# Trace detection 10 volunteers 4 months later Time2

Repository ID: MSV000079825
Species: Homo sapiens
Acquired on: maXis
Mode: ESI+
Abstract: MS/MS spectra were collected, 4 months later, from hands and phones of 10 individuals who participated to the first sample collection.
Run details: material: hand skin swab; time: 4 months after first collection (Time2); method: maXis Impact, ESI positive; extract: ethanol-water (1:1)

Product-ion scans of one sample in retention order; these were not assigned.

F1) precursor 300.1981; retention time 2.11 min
| m/z | rel. int. |
|---|---|
| 82.0266 | 30 |
| 102.0895 | 33 |
| 133.0832 | 30 |
| 168.0196 | 30 |
| 217.0570 | 32 |
| 218.9965 | 28 |
| 219.0790 | 28 |
| 238.0736 | 38 |
| 243.0124 | 29 |
| 258.2486 | 36 |
| 268.0755 | 57 |
| 283.1761 | 100 |
| 284.1876 | 32 |
| 296.0847 | 31 |

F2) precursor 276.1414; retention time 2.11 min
| m/z | rel. int. |
|---|---|
| 111.0782 | 37 |
| 116.0334 | 81 |
| 120.9595 | 37 |
| 131.0466 | 36 |
| 131.9595 | 39 |
| 162.0401 | 50 |
| 167.0715 | 46 |
| 194.0827 | 100 |
| 221.0820 | 39 |
| 232.0685 | 44 |
| 236.0604 | 40 |
| 251.1554 | 46 |
| 257.0850 | 41 |
| 257.1475 | 42 |

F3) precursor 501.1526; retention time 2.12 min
| m/z | rel. int. |
|---|---|
| 101.9508 | 19 |
| 126.0911 | 19 |
| 198.0911 | 18 |
| 233.0610 | 17 |
| 241.1173 | 19 |
| 283.1539 | 17 |
| 295.9820 | 17 |
| 297.1313 | 17 |
| 299.1548 | 19 |
| 301.0772 | 17 |
| 302.1462 | 18 |
| 404.1385 | 17 |
| 422.7158 | 19 |
| 501.1555 | 100 |

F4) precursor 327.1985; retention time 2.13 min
| m/z | rel. int. |
|---|---|
| 87.0437 | 20 |
| 89.0561 | 58 |
| 90.0608 | 22 |
| 133.0832 | 36 |
| 169.0738 | 20 |
| 177.1178 | 37 |
| 181.1420 | 19 |
| 241.0988 | 20 |
| 265.1575 | 23 |
| 280.1656 | 70 |
| 283.1238 | 20 |
| 283.1725 | 40 |
| 285.2711 | 23 |
| 327.1963 | 100 |

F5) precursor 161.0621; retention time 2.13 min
| m/z | rel. int. |
|---|---|
| 116.0417 | 18 |
| 117.0343 | 17 |
| 117.9793 | 18 |
| 120.9486 | 21 |
| 126.0306 | 21 |
| 129.0358 | 48 |
| 131.9732 | 18 |
| 138.0441 | 17 |
| 139.0498 | 34 |
| 143.0727 | 62 |
| 143.9965 | 18 |
| 148.0518 | 18 |
| 159.0589 | 20 |
| 161.0639 | 100 |

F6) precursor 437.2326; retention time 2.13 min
| m/z | rel. int. |
|---|---|
| 166.0929 | 7 |
| 171.1296 | 7 |
| 172.0838 | 9 |
| 180.1122 | 7 |
| 181.0831 | 7 |
| 195.0877 | 11 |
| 198.0799 | 7 |
| 200.1722 | 7 |
| 237.1097 | 7 |
| 243.1458 | 7 |
| 251.1186 | 7 |
| 267.7985 | 9 |
| 337.0697 | 9 |
| 437.2356 | 100 |

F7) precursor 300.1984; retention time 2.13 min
| m/z | rel. int. |
|---|---|
| 119.0518 | 18 |
| 167.0685 | 21 |
| 177.1096 | 18 |
| 194.0946 | 18 |
| 203.0575 | 18 |
| 210.0912 | 19 |
| 236.1430 | 18 |
| 239.1497 | 21 |
| 253.1237 | 19 |
| 259.0898 | 19 |
| 268.0773 | 18 |
| 275.9398 | 17 |
| 283.1745 | 100 |
| 289.0721 | 19 |

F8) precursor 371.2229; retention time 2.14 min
| m/z | rel. int. |
|---|---|
| 89.0582 | 84 |
| 133.0861 | 100 |
| 156.0768 | 41 |
| 165.0710 | 38 |
| 177.1135 | 57 |
| 184.0681 | 38 |
| 223.0868 | 69 |
| 235.0463 | 48 |
| 239.1281 | 38 |
| 259.0673 | 42 |
| 267.0792 | 39 |
| 270.1093 | 40 |
| 275.0413 | 58 |
| 335.1140 | 42 |

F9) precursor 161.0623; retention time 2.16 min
| m/z | rel. int. |
|---|---|
| 117.0364 | 8 |
| 120.0222 | 8 |
| 125.0614 | 15 |
| 126.0441 | 10 |
| 131.0305 | 9 |
| 138.0385 | 9 |
| 139.0498 | 15 |
| 142.9998 | 7 |
| 143.0679 | 11 |
| 144.0776 | 8 |
| 147.0479 | 9 |
| 148.0681 | 8 |
| 158.0438 | 9 |
| 161.0641 | 100 |

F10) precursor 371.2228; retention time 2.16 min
| m/z | rel. int. |
|---|---|
| 89.0612 | 56 |
| 133.0873 | 57 |
| 151.0790 | 27 |
| 171.0670 | 27 |
| 177.1128 | 49 |
| 210.0189 | 27 |
| 221.1402 | 29 |
| 227.1759 | 38 |
| 230.0747 | 27 |
| 265.1653 | 33 |
| 307.1308 | 29 |
| 327.2036 | 44 |
| 339.1078 | 30 |
| 371.2211 | 100 |

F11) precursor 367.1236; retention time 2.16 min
| m/z | rel. int. |
|---|---|
| 84.9617 | 13 |
| 184.0140 | 16 |
| 189.0396 | 31 |
| 191.0674 | 12 |
| 195.0846 | 28 |
| 207.0544 | 15 |
| 233.0690 | 25 |
| 251.0812 | 18 |
| 252.1182 | 13 |
| 277.0955 | 13 |
| 321.1216 | 100 |
| 322.1212 | 13 |
| 337.0841 | 12 |
| 365.1408 | 25 |

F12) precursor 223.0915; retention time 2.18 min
| m/z | rel. int. |
|---|---|
| 85.1012 | 6 |
| 123.0765 | 6 |
| 129.9552 | 6 |
| 172.0524 | 7 |
| 177.0551 | 8 |
| 191.0674 | 7 |
| 199.0192 | 6 |
| 201.0544 | 7 |
| 204.0569 | 7 |
| 205.0474 | 7 |
| 205.0855 | 8 |
| 207.0955 | 6 |
| 207.1307 | 7 |
| 223.0928 | 100 |

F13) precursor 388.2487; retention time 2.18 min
| m/z | rel. int. |
|---|---|
| 89.0612 | 45 |
| 133.0829 | 76 |
| 145.0875 | 40 |
| 149.0263 | 38 |
| 177.1104 | 37 |
| 206.1176 | 62 |
| 227.1198 | 43 |
| 231.1053 | 60 |
| 281.0278 | 38 |
| 288.0915 | 49 |
| 299.0750 | 38 |
| 352.1649 | 40 |
| 371.2261 | 100 |
| 372.2306 | 49 |

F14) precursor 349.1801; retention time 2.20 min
| m/z | rel. int. |
|---|---|
| 152.0862 | 2 |
| 153.0527 | 3 |
| 154.0623 | 2 |
| 181.0831 | 2 |
| 185.0782 | 11 |
| 186.0833 | 2 |
| 210.1518 | 2 |
| 221.0838 | 2 |
| 237.1104 | 2 |
| 273.0645 | 2 |
| 276.1184 | 2 |
| 290.1458 | 2 |
| 339.1850 | 2 |
| 349.1838 | 100 |

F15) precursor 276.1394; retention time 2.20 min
| m/z | rel. int. |
|---|---|
| 116.0337 | 76 |
| 159.0900 | 45 |
| 161.0624 | 57 |
| 162.0393 | 100 |
| 184.0762 | 47 |
| 188.0288 | 39 |
| 188.0680 | 39 |
| 194.0826 | 45 |
| 195.0891 | 50 |
| 207.0473 | 34 |
| 222.1431 | 34 |
| 231.0116 | 33 |
| 260.1865 | 36 |
| 276.1399 | 60 |

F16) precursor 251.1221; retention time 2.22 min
| m/z | rel. int. |
|---|---|
| 96.0435 | 10 |
| 127.0179 | 12 |
| 165.0377 | 12 |
| 181.0830 | 10 |
| 181.1285 | 11 |
| 195.0912 | 10 |
| 211.1280 | 10 |
| 223.0886 | 13 |
| 228.9982 | 10 |
| 229.0796 | 10 |
| 231.0478 | 14 |
| 235.1053 | 10 |
| 243.1177 | 12 |
| 251.1254 | 100 |

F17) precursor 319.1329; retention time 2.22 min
| m/z | rel. int. |
|---|---|
| 159.1117 | 21 |
| 184.0734 | 9 |
| 187.1104 | 9 |
| 197.0773 | 11 |
| 201.1053 | 11 |
| 208.1340 | 9 |
| 210.0882 | 8 |
| 220.0816 | 11 |
| 222.0672 | 8 |
| 243.1395 | 10 |
| 259.1088 | 8 |
| 263.0901 | 12 |
| 301.0573 | 8 |
| 319.1328 | 100 |

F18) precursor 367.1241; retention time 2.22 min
| m/z | rel. int. |
|---|---|
| 97.0302 | 31 |
| 125.0050 | 27 |
| 157.0870 | 26 |
| 165.9902 | 30 |
| 193.0588 | 26 |
| 195.0847 | 40 |
| 205.0417 | 26 |
| 233.0681 | 42 |
| 279.0528 | 29 |
| 280.0178 | 29 |
| 321.1189 | 100 |
| 322.1271 | 39 |
| 337.8080 | 28 |
| 365.1532 | 63 |

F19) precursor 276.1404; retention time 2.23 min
| m/z | rel. int. |
|---|---|
| 116.0337 | 100 |
| 117.0709 | 27 |
| 153.0695 | 28 |
| 155.0770 | 26 |
| 162.0383 | 55 |
| 183.0811 | 24 |
| 197.1257 | 25 |
| 199.0333 | 38 |
| 225.1070 | 28 |
| 229.0826 | 27 |
| 232.0718 | 26 |
| 235.0949 | 26 |
| 237.0643 | 25 |
| 276.1431 | 46 |

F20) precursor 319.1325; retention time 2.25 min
| m/z | rel. int. |
|---|---|
| 139.1139 | 32 |
| 153.0202 | 39 |
| 157.0853 | 26 |
| 187.1128 | 39 |
| 188.0520 | 29 |
| 193.1390 | 28 |
| 201.1114 | 49 |
| 227.1228 | 45 |
| 250.0368 | 27 |
| 259.2155 | 30 |
| 274.1348 | 28 |
| 291.0820 | 27 |
| 297.0584 | 27 |
| 319.1353 | 100 |

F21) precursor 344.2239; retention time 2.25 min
| m/z | rel. int. |
|---|---|
| 128.0699 | 18 |
| 133.0861 | 41 |
| 144.0983 | 18 |
| 153.0514 | 21 |
| 155.0630 | 17 |
| 168.0608 | 17 |
| 185.0780 | 33 |
| 186.1177 | 19 |
| 193.0553 | 21 |
| 288.1455 | 17 |
| 321.0875 | 20 |
| 327.2024 | 100 |
| 328.2029 | 22 |
| 344.2193 | 18 |

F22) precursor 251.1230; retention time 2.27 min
| m/z | rel. int. |
|---|---|
| 85.0865 | 8 |
| 135.1218 | 9 |
| 136.0706 | 9 |
| 147.0913 | 7 |
| 149.1332 | 7 |
| 156.0535 | 9 |
| 180.0507 | 12 |
| 221.0245 | 9 |
| 223.1035 | 8 |
| 225.0669 | 10 |
| 229.0585 | 9 |
| 232.0775 | 11 |
| 249.1376 | 9 |
| 251.1251 | 100 |

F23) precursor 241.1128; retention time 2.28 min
| m/z | rel. int. |
|---|---|
| 112.0755 | 21 |
| 132.1011 | 21 |
| 143.1165 | 21 |
| 155.1034 | 42 |
| 166.0825 | 22 |
| 172.0759 | 22 |
| 177.1152 | 21 |
| 181.0841 | 100 |
| 197.1359 | 26 |
| 199.1063 | 21 |
| 205.0503 | 20 |
| 205.1244 | 30 |
| 207.1418 | 24 |
| 209.0913 | 21 |

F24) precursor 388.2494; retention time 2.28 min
| m/z | rel. int. |
|---|---|
| 89.0587 | 56 |
| 95.0560 | 32 |
| 99.0438 | 30 |
| 100.0765 | 31 |
| 133.0821 | 63 |
| 163.1104 | 35 |
| 183.0991 | 31 |
| 195.0827 | 77 |
| 227.0898 | 32 |
| 227.1258 | 40 |
| 294.1119 | 34 |
| 371.2315 | 100 |
| 372.2391 | 32 |
| 388.2540 | 74 |

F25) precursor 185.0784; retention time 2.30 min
| m/z | rel. int. |
|---|---|
| 94.0650 | 19 |
| 95.0850 | 17 |
| 98.9725 | 18 |
| 124.0499 | 18 |
| 125.0581 | 19 |
| 140.9926 | 18 |
| 145.0227 | 21 |
| 153.0501 | 34 |
| 161.9077 | 22 |
| 166.0722 | 19 |
| 170.0522 | 22 |
| 174.0368 | 22 |
| 175.0360 | 19 |
| 185.0778 | 100 |

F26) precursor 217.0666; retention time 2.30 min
| m/z | rel. int. |
|---|---|
| 123.0831 | 60 |
| 125.0955 | 100 |
| 127.0785 | 57 |
| 135.0801 | 59 |
| 137.1373 | 85 |
| 139.0742 | 75 |
| 164.0725 | 69 |
| 173.0458 | 76 |
| 181.0240 | 92 |
| 187.1318 | 77 |
| 195.0077 | 57 |
| 196.0318 | 83 |
| 198.1217 | 64 |
| 200.0790 | 68 |

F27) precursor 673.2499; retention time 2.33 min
| m/z | rel. int. |
|---|---|
| 185.0803 | 13 |
| 195.0877 | 100 |
| 196.0857 | 23 |
| 286.0581 | 11 |
| 323.1772 | 11 |
| 325.1631 | 11 |
| 334.1127 | 12 |
| 347.1260 | 11 |
| 347.1623 | 12 |
| 444.0685 | 13 |
| 498.1517 | 11 |
| 499.1472 | 13 |
| 506.1795 | 18 |
| 543.1078 | 12 |

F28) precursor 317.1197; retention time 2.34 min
| m/z | rel. int. |
|---|---|
| 123.1143 | 26 |
| 166.0673 | 36 |
| 167.0694 | 26 |
| 178.0597 | 26 |
| 179.0343 | 29 |
| 182.0547 | 43 |
| 194.0560 | 39 |
| 197.0797 | 46 |
| 209.0807 | 100 |
| 210.0855 | 31 |
| 227.0866 | 35 |
| 228.0885 | 26 |
| 236.0642 | 40 |
| 263.0921 | 46 |

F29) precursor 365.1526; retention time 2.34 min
| m/z | rel. int. |
|---|---|
| 138.0621 | 9 |
| 167.0665 | 14 |
| 168.0687 | 9 |
| 180.1124 | 10 |
| 183.0804 | 10 |
| 205.0944 | 15 |
| 221.0765 | 9 |
| 234.0406 | 9 |
| 260.1996 | 10 |
| 264.1030 | 11 |
| 333.1461 | 9 |
| 346.1334 | 14 |
| 363.1628 | 23 |
| 365.1558 | 100 |

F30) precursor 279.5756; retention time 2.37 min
| m/z | rel. int. |
|---|---|
| 132.1037 | 33 |
| 154.0661 | 34 |
| 158.9949 | 36 |
| 178.0323 | 33 |
| 184.0709 | 33 |
| 203.0718 | 36 |
| 204.0742 | 40 |
| 223.0530 | 75 |
| 225.0134 | 41 |
| 232.9791 | 33 |
| 259.0645 | 90 |
| 262.1394 | 33 |
| 268.0728 | 100 |
| 269.0657 | 36 |
